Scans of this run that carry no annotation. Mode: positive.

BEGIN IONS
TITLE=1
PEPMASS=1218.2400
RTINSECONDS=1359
551.5095 29
573.3769 48
601.3601 30
607.5201 47
933.5052 42
953.4112 46
1055.1879 29
1056.5391 36
1061.8618 30
1068.4137 51
1130.6284 33
1133.6738 49
1158.8672 50
1176.1145 100
END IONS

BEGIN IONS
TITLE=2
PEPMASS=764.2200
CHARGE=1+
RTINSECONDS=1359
281.0417 30
282.0786 34
283.0391 71
284.0475 45
285.0289 39
431.1229 29
432.1154 28
433.0847 50
434.1019 21
505.1630 34
506.1555 52
507.1326 100
508.1208 52
509.0930 57
END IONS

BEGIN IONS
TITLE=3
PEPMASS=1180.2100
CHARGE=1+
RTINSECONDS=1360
954.0077 6
955.1987 8
969.1807 8
1042.1100 11
1043.1136 29
1057.3131 10
1072.9736 14
1131.1226 90
1144.6346 21
1145.2505 100
1146.8901 20
1147.5458 6
1162.4994 14
1163.2555 18
END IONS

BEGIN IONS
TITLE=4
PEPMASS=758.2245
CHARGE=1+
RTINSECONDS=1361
147.0663 17
149.0455 65
221.0854 53
225.0439 28
239.0961 17
281.0524 100
299.0631 82
326.9672 12
341.0192 72
344.9781 17
355.0716 50
359.0304 58
415.0388 60
429.0905 18
END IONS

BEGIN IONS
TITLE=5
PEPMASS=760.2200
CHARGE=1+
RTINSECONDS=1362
149.0455 88
221.0852 56
225.0439 35
281.0524 100
282.0528 38
283.0495 39
299.0630 79
341.0190 59
343.0168 38
355.0712 35
359.0304 44
361.0282 30
415.0389 37
417.0362 42
END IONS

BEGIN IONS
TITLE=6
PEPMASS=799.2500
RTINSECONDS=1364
141.9289 2
184.0741 100
200.9079 2
605.3358 3
642.2443 2
734.3926 3
END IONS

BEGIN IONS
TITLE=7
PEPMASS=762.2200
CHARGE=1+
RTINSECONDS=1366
149.0457 23
184.0742 100
221.0855 14
225.0448 7
281.0533 17
282.0535 9
283.0489 22
299.0630 9
301.0611 15
343.0173 14
357.0734 8
361.0275 11
417.0351 11
638.5881 13
END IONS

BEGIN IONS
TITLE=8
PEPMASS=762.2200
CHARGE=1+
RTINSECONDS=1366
184.0623 39
281.0536 63
282.1807 32
283.0411 65
431.1198 54
432.1362 28
433.1602 30
504.2000 36
505.1431 100
506.1292 81
507.1877 98
638.6632 37
743.9310 29
744.8807 36
END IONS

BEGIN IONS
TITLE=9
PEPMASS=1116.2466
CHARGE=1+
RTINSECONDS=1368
630.5773 19
788.7193 14
797.5713 16
801.6387 13
980.1922 39
994.0313 35
994.6490 20
1029.1996 16
1068.2046 100
1075.1254 24
1082.1661 48
1084.3767 41
1099.6741 18
1100.3142 69
END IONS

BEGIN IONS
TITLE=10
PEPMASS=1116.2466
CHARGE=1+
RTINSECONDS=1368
787.8171 15
825.6750 25
826.7487 28
827.6313 19
905.2863 18
979.1776 53
993.3665 77
1028.1295 31
1058.0145 16
1067.3115 100
1081.4060 35
1083.3910 46
1098.0518 24
1099.2682 94
END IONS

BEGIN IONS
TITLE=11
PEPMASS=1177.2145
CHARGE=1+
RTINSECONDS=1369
509.3027 31
827.6465 6
968.6969 9
1040.5259 17
1041.2412 14
1055.2512 10
1071.1737 26
1129.1539 28
1143.0966 24
1143.8512 8
1145.0259 25
1145.8456 9
1160.2002 24
1161.2096 100
END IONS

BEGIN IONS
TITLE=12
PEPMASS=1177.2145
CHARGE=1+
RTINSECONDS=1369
509.2454 24
827.7025 5
966.2104 6
1039.8809 27
1053.3140 7
1070.1562 11
1128.1611 57
1133.0878 7
1141.2223 10
1142.0795 42
1143.1476 6
1144.3767 15
1160.0796 100
1161.1149 5
END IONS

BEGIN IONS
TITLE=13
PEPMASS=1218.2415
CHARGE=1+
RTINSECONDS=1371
407.0349 10
573.3141 100
574.2704 21
593.3391 36
935.6774 13
1031.2739 23
1055.3511 11
1092.4833 12
1130.8145 11
1158.9303 17
1161.7916 14
1182.9144 11
1200.8282 14
1218.2441 31
END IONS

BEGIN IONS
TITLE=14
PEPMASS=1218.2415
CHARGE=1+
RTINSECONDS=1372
483.3981 8
573.2991 100
574.3862 7
913.6771 9
1026.2231 6
1043.8037 7
1051.6587 9
1053.1940 6
1055.1372 6
1068.5253 9
1079.8687 7
1158.4058 7
1192.4379 8
1200.2449 11
END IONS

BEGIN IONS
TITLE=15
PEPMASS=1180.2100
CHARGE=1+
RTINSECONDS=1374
307.3467 33
503.3624 23
585.2069 24
835.6553 26
845.9088 24
851.8718 33
941.7744 22
1030.8741 50
1119.8763 100
1122.6797 41
1137.6729 20
1147.2764 22
1148.2135 37
1155.2629 23
END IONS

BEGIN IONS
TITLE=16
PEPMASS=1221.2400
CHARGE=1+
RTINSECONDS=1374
574.5165 47
576.1942 56
593.3287 100
595.5297 39
780.2997 45
840.7459 44
1071.5605 38
1089.5576 32
1136.0945 61
1139.5380 68
1163.0571 59
1169.4762 49
1175.7156 41
1177.1451 34
END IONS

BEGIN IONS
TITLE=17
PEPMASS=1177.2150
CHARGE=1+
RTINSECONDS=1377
691.7672 56
746.1207 49
836.0153 59
836.7729 51
837.7771 45
875.5266 49
1011.9904 48
1041.1851 43
1047.2697 66
1079.8060 100
1092.9421 35
1119.0010 36
1129.4108 48
1161.2996 55
END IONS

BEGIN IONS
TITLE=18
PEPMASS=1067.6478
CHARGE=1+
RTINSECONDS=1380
787.3333 14
843.3975 70
899.4597 92
955.5222 100
1011.5865 21
1067.6389 2
END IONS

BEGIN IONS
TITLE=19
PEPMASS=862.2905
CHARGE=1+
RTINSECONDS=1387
207.0335 6
237.0743 100
311.1147 16
355.0560 10
371.1185 13
385.1200 6
429.1560 4
445.1456 8
459.1116 8
519.1724 4
533.0775 6
607.2092 7
802.7326 23
803.7313 13
END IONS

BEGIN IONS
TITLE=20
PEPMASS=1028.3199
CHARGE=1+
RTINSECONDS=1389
163.0610 4
207.0700 3
223.0649 6
237.0804 100
238.0808 24
239.0770 13
311.0990 6
312.1006 2
END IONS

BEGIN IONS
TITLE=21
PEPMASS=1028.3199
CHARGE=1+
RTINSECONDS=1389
237.0941 9
238.0658 2
756.3134 2
757.2660 3
977.9166 21
978.6487 51
979.3848 100
END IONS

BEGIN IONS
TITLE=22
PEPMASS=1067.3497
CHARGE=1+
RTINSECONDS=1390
955.6913 9
1011.6517 100
END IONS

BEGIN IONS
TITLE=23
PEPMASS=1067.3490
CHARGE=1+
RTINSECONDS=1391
503.2943 22
741.7776 7
759.5650 34
760.6057 13
784.5216 38
785.5733 46
787.5194 100
788.6226 61
812.6727 11
1009.5007 7
1011.6855 6
1012.7469 20
1013.7730 51
1025.5905 13
END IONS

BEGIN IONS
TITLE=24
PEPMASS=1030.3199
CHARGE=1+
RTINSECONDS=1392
163.0609 5
207.0688 3
223.0652 6
224.0657 2
237.0804 100
238.0811 41
239.0769 38
240.0782 7
311.0986 4
312.1006 3
313.0974 3
678.5516 3
END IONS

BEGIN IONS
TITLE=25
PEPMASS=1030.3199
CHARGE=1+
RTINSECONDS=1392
237.0806 5
238.0884 3
239.1026 3
776.6407 3
979.6802 12
980.5494 61
981.4135 100
END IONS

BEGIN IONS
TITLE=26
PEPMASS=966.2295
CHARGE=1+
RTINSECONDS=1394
147.0663 18
149.0456 83
167.0562 12
221.0853 71
225.0439 28
239.0962 20
281.0523 20
299.0635 16
311.2964 21
400.9858 19
460.9533 34
534.9721 51
594.9399 62
668.9587 100
END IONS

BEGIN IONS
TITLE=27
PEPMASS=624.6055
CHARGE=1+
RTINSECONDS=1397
283.2885 54
297.3069 43
363.4043 37
467.5214 34
484.3519 34
514.7946 37
564.3003 39
568.5741 46
576.6954 40
594.5501 61
596.5139 26
606.4622 60
607.4296 91
616.0040 100
END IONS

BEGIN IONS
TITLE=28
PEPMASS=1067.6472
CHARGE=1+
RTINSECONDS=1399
843.3958 4
899.4598 21
955.5218 100
1011.5863 15
1067.6416 3
END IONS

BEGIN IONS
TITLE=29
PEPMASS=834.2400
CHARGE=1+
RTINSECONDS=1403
149.0456 57
221.0854 64
225.0438 25
239.0960 23
281.0524 57
283.0500 23
285.0108 24
299.0631 41
341.0192 24
355.0716 100
356.0718 53
357.0692 72
359.0301 18
417.0369 24
END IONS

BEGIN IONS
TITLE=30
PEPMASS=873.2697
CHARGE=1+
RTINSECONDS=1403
309.3798 100
323.3613 30
563.2618 34
689.1057 26
710.8198 66
749.7823 33
789.2082 40
798.4434 30
811.7210 30
836.6422 48
840.0745 34
844.5754 45
851.2916 28
855.0738 75
END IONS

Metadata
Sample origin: Homo sapiens
MS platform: LTQ Velos ETD
Material: cerebrospinal fluid
Method: lipidomics LC-MS/MS positive mode
Clinical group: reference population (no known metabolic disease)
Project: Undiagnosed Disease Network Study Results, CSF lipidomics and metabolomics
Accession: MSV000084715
